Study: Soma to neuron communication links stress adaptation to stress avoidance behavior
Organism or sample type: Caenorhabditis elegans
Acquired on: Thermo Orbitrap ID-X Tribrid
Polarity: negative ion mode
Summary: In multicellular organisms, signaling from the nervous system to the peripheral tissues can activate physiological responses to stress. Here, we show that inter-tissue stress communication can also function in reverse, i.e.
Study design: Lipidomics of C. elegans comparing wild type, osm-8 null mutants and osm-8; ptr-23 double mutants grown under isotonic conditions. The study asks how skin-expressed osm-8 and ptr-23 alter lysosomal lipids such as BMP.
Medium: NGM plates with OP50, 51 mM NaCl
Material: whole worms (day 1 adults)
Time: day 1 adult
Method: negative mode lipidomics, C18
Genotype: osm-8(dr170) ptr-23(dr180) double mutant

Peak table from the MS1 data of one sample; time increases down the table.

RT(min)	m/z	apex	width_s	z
18.54	417.1764	9.0e4	38	-
18.54	949.7580	8.9e4	12	-
18.54	311.2227	8.7e4	23	-
18.54	413.1814	8.1e4	92	-
18.54	461.2755	7.4e4	20	-
18.54	623.5729	7.3e4	12	-
18.54	373.2228	6.9e4	133	-
18.54	473.2746	6.4e4	29	-
18.54	313.2019	6.2e4	104	-
18.54	299.2016	6.1e4	14	-
18.54	457.2806	5.9e4	15	-
18.54	453.2339	5.8e4	88	-
18.54	521.2601	5.6e4	79	-
18.54	463.2546	5.2e4	134	-
18.54	437.2389	5.0e4	56	-
18.54	455.2284	4.8e4	105	-
18.54	341.9657	4.7e4	18	-
18.54	528.2295	4.6e4	27	-
18.57	697.6096	4.3e5	6	-
18.57	707.5827	3.7e5	11	1
18.57	778.6167	3.0e5	6	1
18.57	948.8952	1.6e5	6	-
18.57	421.2440	6.4e4	79	-
18.57	535.3124	5.9e4	58	-
18.57	404.2005	5.8e4	11	-
18.57	397.2230	5.6e4	26	-
18.57	297.1707	5.2e4	128	-
18.57	471.2234	5.1e4	104	-
18.57	387.2385	4.8e4	168	-
18.57	441.2856	4.7e4	14	-
18.57	355.2487	4.5e4	104	-
18.57	391.2335	4.5e4	15	-
18.57	473.2180	4.4e4	6	-
18.60	299.0060	7.8e4	117	-
18.60	315.1086	6.8e4	46	-
18.60	391.1606	6.3e4	87	-
18.60	294.1790	5.1e4	23	-
18.60	677.5725	5.0e4	6	-
18.62	387.1657	9.7e4	129	-
18.62	917.7043	8.0e4	6	-
18.65	313.0784	3.4e5	6	-
18.65	732.6274	2.3e5	6	-
18.65	980.7672	1.9e5	6	1
18.65	782.5973	1.3e5	8	-
18.67	954.7521	1.3e5	11	-
18.67	901.7371	1.3e5	9	1
18.67	794.6493	6.9e4	9	-
18.70	652.6244	3.1e5	6	1
18.70	305.0230	1.4e5	127	-
18.70	367.2851	5.5e4	110	-
18.72	778.6172	3.8e5	9	-
18.72	710.6302	2.8e5	8	-
18.72	810.6823	1.8e5	9	-
18.72	814.5843	1.7e5	9	-
18.72	465.2340	8.4e4	14	-
18.72	1012.7722	8.4e4	5	-
18.72	387.0258	8.4e4	98	-
18.72	754.6558	6.5e4	12	-
18.72	722.6016	6.1e4	9	-
18.72	501.3069	5.3e4	43	-
18.72	274.1376	5.2e4	145	-
18.72	334.1588	4.8e4	127	-
18.72	507.2445	4.8e4	76	-
18.72	360.1743	4.7e4	29	-
18.75	776.6377	2.8e5	6	1
18.75	680.6194	1.9e5	6	1
18.75	748.6063	1.9e5	6	1
18.75	824.6974	8.9e4	9	-
18.75	369.1915	6.4e4	98	-
18.75	515.2495	6.0e4	35	-
18.75	531.3173	5.7e4	104	-
18.75	889.7364	5.3e4	9	-
18.75	258.1427	4.9e4	32	-
18.75	431.2648	4.6e4	46	-
18.77	814.6323	3.1e5	9	1
18.77	1493.9492	6.6e4	12	1
18.77	383.2072	5.4e4	114	-
18.77	353.1602	5.3e4	119	-
18.80	856.6328	4.0e5	6	1
18.80	838.6747	2.9e5	8	1
18.80	651.5568	2.6e5	6	-
18.80	818.6873	2.2e5	6	-
18.80	759.4780	1.6e5	11	2
18.80	890.6625	1.4e5	8	-
18.80	451.2183	6.4e4	113	-
18.82	1028.7675	3.7e5	6	1
18.82	1002.7520	1.9e5	8	1
18.82	721.5985	1.1e5	11	-
18.82	981.7708	6.3e4	9	-
18.82	1006.7829	5.8e4	21	-
18.82	840.6478	5.7e4	12	-
18.85	695.5831	2.1e5	8	1
18.85	946.7555	2.0e5	5	-
18.87	968.7675	1.1e5	6	-
18.87	299.2226	4.8e4	148	-
18.87	371.2799	4.8e4	140	-
18.87	434.2110	4.4e4	89	-
18.90	1030.7791	1.2e5	12	1
18.93	772.4860	3.4e5	11	2
18.98	779.6762	4.1e5	6	1
18.98	820.6642	3.6e5	5	-
18.98	313.0784	3.2e5	6	-
19.00	828.6481	1.5e5	9	1
19.03	665.5725	3.9e5	6	1
19.03	747.6292	2.2e5	8	1
19.03	399.2749	5.9e4	108	-
19.05	1016.7680	3.5e5	6	1
19.05	711.6697	2.8e5	6	-
19.05	1004.7678	9.4e4	12	1
19.05	267.1238	7.5e4	203	-
19.08	699.6254	4.1e5	6	1
19.08	709.5989	1.2e5	9	1
19.08	1495.9637	9.1e4	14	1
19.08	747.9799	5.5e4	9	-
19.08	966.7512	5.3e4	14	1
19.10	726.6615	4.2e5	6	1
19.10	811.7027	4.1e5	6	1
19.10	922.4001	3.7e5	6	1
19.10	884.4540	3.6e5	6	1
19.10	994.7826	2.0e5	9	1
19.10	798.3941	1.5e5	6	-
19.10	454.1926	5.1e4	84	-
19.13	800.6763	4.2e5	9	1
19.13	962.9109	1.1e5	9	-
19.13	969.7708	8.2e4	11	-
19.13	388.2055	5.2e4	73	-
19.15	711.6252	4.2e5	9	-
19.15	792.6326	1.8e5	6	-
19.18	773.6616	3.5e5	9	1
19.18	746.6431	1.9e5	14	1
19.18	852.6904	1.6e5	6	1
19.18	964.7725	1.3e5	6	-
19.18	345.1915	1.0e5	145	-
19.18	471.2597	6.0e4	110	-
19.18	383.1708	5.1e4	105	-
19.18	425.3269	4.6e4	79	-
19.18	416.2367	4.6e4	17	-
19.18	487.2909	4.6e4	101	-
19.20	854.6633	2.1e5	8	1
19.20	760.4860	1.6e5	11	2
19.20	990.7878	5.8e4	9	-
19.26	992.7672	7.2e4	20	1
19.28	313.0784	3.4e5	6	-
19.28	297.0471	1.3e5	8	-
19.28	1008.7970	1.2e5	20	1
19.28	954.7514	1.0e5	8	1
19.28	1042.7831	6.0e4	6	-
19.31	773.4935	2.7e5	14	2
19.31	982.7822	1.8e5	8	1
19.31	991.7913	4.6e4	9	1
19.33	966.7880	2.2e5	6	-
19.33	783.6349	7.5e4	21	-
19.33	515.2859	4.7e4	88	-
19.36	834.6794	3.1e5	6	-
19.36	814.6920	2.6e5	6	-
19.36	429.1763	5.6e4	67	-
19.36	427.3062	4.8e4	95	-
19.36	270.2154	4.5e4	133	-
19.38	1006.7829	2.9e5	6	1
19.38	931.7590	9.2e4	11	1
19.38	353.1965	6.6e4	151	-
19.38	309.1705	6.3e4	148	-
19.38	403.2698	4.7e4	152	-
19.38	519.2445	4.6e4	117	-
19.41	980.7667	1.7e5	12	1
19.41	868.6786	1.3e5	6	1
19.41	397.2590	4.6e4	21	-
19.46	365.2670	1.7e5	147	1
19.46	1497.9793	7.6e4	12	1
19.46	301.2019	7.4e4	135	-
19.46	297.2070	5.5e4	136	-
19.46	390.1847	4.7e4	105	-
19.46	501.3066	4.6e4	73	-
19.49	978.7882	1.0e5	8	-
19.49	952.7724	7.2e4	12	-
19.49	1019.7866	5.7e4	17	-
19.49	393.2126	5.1e4	79	-
19.51	842.6630	2.0e5	8	1
19.51	680.6550	1.2e5	6	-
19.51	332.1430	4.6e4	72	-
19.54	787.6772	2.6e5	5	-
19.54	725.6410	1.7e5	9	-
19.54	760.6582	1.5e5	6	-
19.54	866.7055	8.0e4	9	-
19.54	272.1219	5.5e4	52	-
19.54	443.1919	4.7e4	82	-
19.56	313.0783	3.1e5	6	-
19.56	761.4935	1.4e5	11	2
19.56	623.5728	7.0e4	55	-
19.56	289.0928	4.6e4	61	-
19.59	980.8033	1.4e5	9	1
19.59	679.5877	9.7e4	14	-
19.59	945.7750	7.0e4	8	1
19.61	723.6141	1.5e5	8	1
19.64	992.8035	1.6e5	12	1
19.66	994.7829	4.3e5	8	1
19.66	774.5011	1.8e5	12	2
19.66	1022.8133	1.3e5	9	1
19.66	369.3007	8.8e4	145	-
19.69	856.6789	3.8e5	8	1
